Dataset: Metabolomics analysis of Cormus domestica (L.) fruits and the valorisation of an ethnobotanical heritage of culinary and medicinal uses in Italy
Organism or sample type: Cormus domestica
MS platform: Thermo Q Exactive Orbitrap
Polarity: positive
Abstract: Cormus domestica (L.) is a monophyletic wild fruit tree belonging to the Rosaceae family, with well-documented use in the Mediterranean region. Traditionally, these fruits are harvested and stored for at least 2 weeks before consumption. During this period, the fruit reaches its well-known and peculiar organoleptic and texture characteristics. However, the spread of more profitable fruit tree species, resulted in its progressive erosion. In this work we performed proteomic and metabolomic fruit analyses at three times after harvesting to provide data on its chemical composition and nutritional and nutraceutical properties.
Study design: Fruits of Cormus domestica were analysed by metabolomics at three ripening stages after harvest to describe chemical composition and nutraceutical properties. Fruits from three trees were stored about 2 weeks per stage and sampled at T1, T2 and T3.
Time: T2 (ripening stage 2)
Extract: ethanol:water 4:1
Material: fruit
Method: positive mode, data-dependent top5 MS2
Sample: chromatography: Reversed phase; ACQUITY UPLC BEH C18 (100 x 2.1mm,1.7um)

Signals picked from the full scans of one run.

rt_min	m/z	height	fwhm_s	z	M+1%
4.04	163.0752	2.2e6	3	-	-
4.04	131.0490	1.7e6	3	-	-
4.04	371.1674	1.6e6	4	-	-
4.04	471.1261	1.4e6	3	-	-
4.04	360.1649	1.1e6	3	-	-
4.06	395.1311	4.8e6	3	1	17
4.06	453.1001	2.3e6	4	1	23
4.06	195.0989	2.0e6	4	-	-
4.06	193.0860	1.5e6	3	-	-
4.06	253.0946	1.2e6	4	-	-
4.06	273.1671	1.2e6	4	-	-
4.06	357.1178	1.1e6	4	-	-
4.06	188.0705	1.0e6	3	-	-
4.06	232.1100	8.8e5	3	-	-
4.06	325.0918	8.4e5	6	-	-
4.07	307.0924	2.9e6	4	-	-
4.07	271.1515	2.6e6	3	-	-
4.07	448.1447	1.1e6	5	-	-
4.07	329.0743	9.7e5	4	-	-
4.07	299.1464	8.4e5	10	-	-
4.07	317.1206	8.3e5	3	-	-
4.07	279.0839	7.4e5	3	-	-
4.07	246.1698	6.4e5	5	-	-
4.08	134.9963	4.9e6	16	-	-
4.08	409.1103	4.5e6	3	-	-
4.08	225.0755	3.2e6	4	-	-
4.08	207.0653	2.0e6	3	-	-
4.08	404.1549	1.3e6	3	-	-
4.08	199.0941	1.1e6	3	-	-
4.08	547.1445	7.3e5	3	-	-
4.08	381.1520	6.3e5	4	-	-
4.10	281.1359	3.5e6	3	-	-
4.10	343.1362	2.3e6	4	-	-
4.10	309.1308	2.1e6	11	-	-
4.10	229.1408	1.6e6	4	-	-
4.10	237.1095	1.2e6	4	-	-
4.10	162.9915	1.2e6	99	-	-
4.10	304.2118	1.1e6	3	-	-
4.10	241.1434	8.9e5	3	-	-
4.10	332.2066	7.2e5	11	-	-
4.10	153.0544	6.3e5	5	-	-
4.11	171.0987	1.2e6	17	-	-
4.11	260.1856	6.1e5	5	-	-
4.13	313.1621	7.3e6	5	1	14
4.13	501.1577	2.4e6	3	-	-
4.13	324.1053	2.3e6	3	-	-
4.13	117.0909	1.7e6	3	-	-
4.13	302.1233	1.6e6	4	-	-
4.13	327.1413	1.5e6	5	-	-
4.13	183.0990	1.4e6	3	-	-
4.13	336.2379	1.2e6	4	-	-
4.13	331.1725	6.5e5	8	-	-
4.14	391.1573	3.4e6	3	-	-
4.14	381.1154	3.3e6	3	-	-
4.14	329.1569	2.6e6	7	1	14
4.14	376.1600	1.7e6	3	-	-
4.14	291.1802	1.6e6	4	-	-
4.14	167.0704	1.5e6	5	-	-
4.14	386.2019	1.4e6	3	-	-
4.14	317.1570	1.1e6	8	-	-
4.14	285.1308	1.0e6	9	-	-
4.14	497.1627	9.1e5	3	-	-
4.15	265.1045	2.9e6	4	-	-
4.15	288.1804	1.5e6	4	-	-
4.17	307.0787	4.8e6	4	-	-
4.17	134.9963	4.5e6	6	-	-
4.17	317.1206	2.9e6	4	-	-
4.17	341.1570	2.2e6	3	-	-
4.17	209.1145	1.8e6	5	-	-
4.17	260.1492	1.4e6	4	-	-
4.17	312.1651	1.3e6	3	-	-
4.17	147.0439	1.0e6	4	-	-
4.18	214.1436	3.4e6	4	1	12
4.18	123.0803	3.4e6	6	-	-
4.18	186.1124	2.5e6	3	-	-
4.18	262.2012	1.4e6	3	-	-
4.18	213.1115	7.8e5	3	-	-
4.18	359.1676	6.9e5	4	-	-
4.19	290.1962	5.6e6	3	-	-
4.19	385.2808	2.8e6	3	-	-
4.19	307.0923	2.6e6	4	-	-
4.19	262.1648	1.9e6	3	-	-
4.19	295.1152	1.9e6	4	-	-
4.19	395.0947	1.8e6	3	-	-
4.19	329.0743	1.0e6	4	-	-
4.19	390.1393	1.0e6	3	-	-
4.19	290.1598	8.5e5	3	-	-
4.21	216.1593	6.6e6	4	-	-
4.21	188.1280	4.7e6	4	-	-
4.21	125.0960	3.7e6	4	-	-
4.21	109.1011	3.4e6	8	1	11
4.21	339.2754	2.8e6	3	-	-
4.21	289.0318	2.7e6	3	-	-
4.21	269.0655	2.2e6	3	-	-
4.21	181.0495	1.8e6	4	-	-
4.21	353.0179	1.5e6	3	-	-
4.21	127.1116	1.3e6	4	-	-
4.21	135.0439	1.2e6	5	-	-
4.21	284.0764	1.0e6	3	-	-
4.21	304.1754	8.9e5	5	-	-
